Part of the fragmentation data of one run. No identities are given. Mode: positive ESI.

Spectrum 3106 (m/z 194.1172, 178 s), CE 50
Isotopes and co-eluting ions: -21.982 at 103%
mz,intensity
58.0653,29
107.0494,15
135.0441,100
194.1177,50

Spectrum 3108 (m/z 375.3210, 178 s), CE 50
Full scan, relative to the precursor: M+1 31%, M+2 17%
mz,intensity
60.8751,86
68.5224,100
151.1392,100
153.8844,94
203.2865,94
303.7483,100

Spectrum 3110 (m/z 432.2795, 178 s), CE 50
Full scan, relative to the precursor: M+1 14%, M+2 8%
mz,intensity
52.7408,94
73.2973,80
82.1873,88
146.8984,94
153.2879,96
157.4552,100
203.8996,85

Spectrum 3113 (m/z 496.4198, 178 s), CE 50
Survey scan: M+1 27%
mz,intensity
61.4948,91
125.2706,81
184.3872,83
306.9062,100

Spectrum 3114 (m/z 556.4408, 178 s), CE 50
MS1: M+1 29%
mz,intensity
63.0185,82
89.0593,100
94.0459,90
546.6060,64

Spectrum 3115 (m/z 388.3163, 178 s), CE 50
mz,intensity
63.3083,77
184.1016,81
219.4169,81
296.5275,69
348.5998,100

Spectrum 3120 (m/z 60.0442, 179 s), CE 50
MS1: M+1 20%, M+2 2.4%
mz,intensity
42.0337,1
43.0178,32
60.0443,100

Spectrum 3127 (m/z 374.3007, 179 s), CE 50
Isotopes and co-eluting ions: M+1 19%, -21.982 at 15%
mz,intensity
54.6362,77
60.5070,88
62.3296,91
65.1342,86
72.2135,94
88.5048,88
94.8246,90
111.0391,100
128.2390,86
162.1671,96
256.8920,97
324.5533,92

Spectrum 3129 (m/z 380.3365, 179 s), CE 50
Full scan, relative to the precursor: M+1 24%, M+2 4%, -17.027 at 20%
mz,intensity
50.0835,78
52.0416,89
57.0760,89
63.2715,69
69.2675,83
105.8061,73
133.6068,77
187.5058,90
212.9436,87
345.5367,100

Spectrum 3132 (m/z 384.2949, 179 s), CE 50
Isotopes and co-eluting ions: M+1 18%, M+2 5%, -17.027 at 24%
mz,intensity
59.0490,100
94.5603,88
102.1840,81

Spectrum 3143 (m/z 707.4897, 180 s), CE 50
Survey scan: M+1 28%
mz,intensity
88.3038,100
103.1691,93
131.9887,100
213.9890,100

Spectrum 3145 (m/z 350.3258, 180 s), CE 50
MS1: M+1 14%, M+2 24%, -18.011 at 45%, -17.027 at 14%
mz,intensity
69.9782,97
155.0437,78
157.8616,91
285.0879,100

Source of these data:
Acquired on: Thermo Orbitrap Exploris 240
Run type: blank
Study: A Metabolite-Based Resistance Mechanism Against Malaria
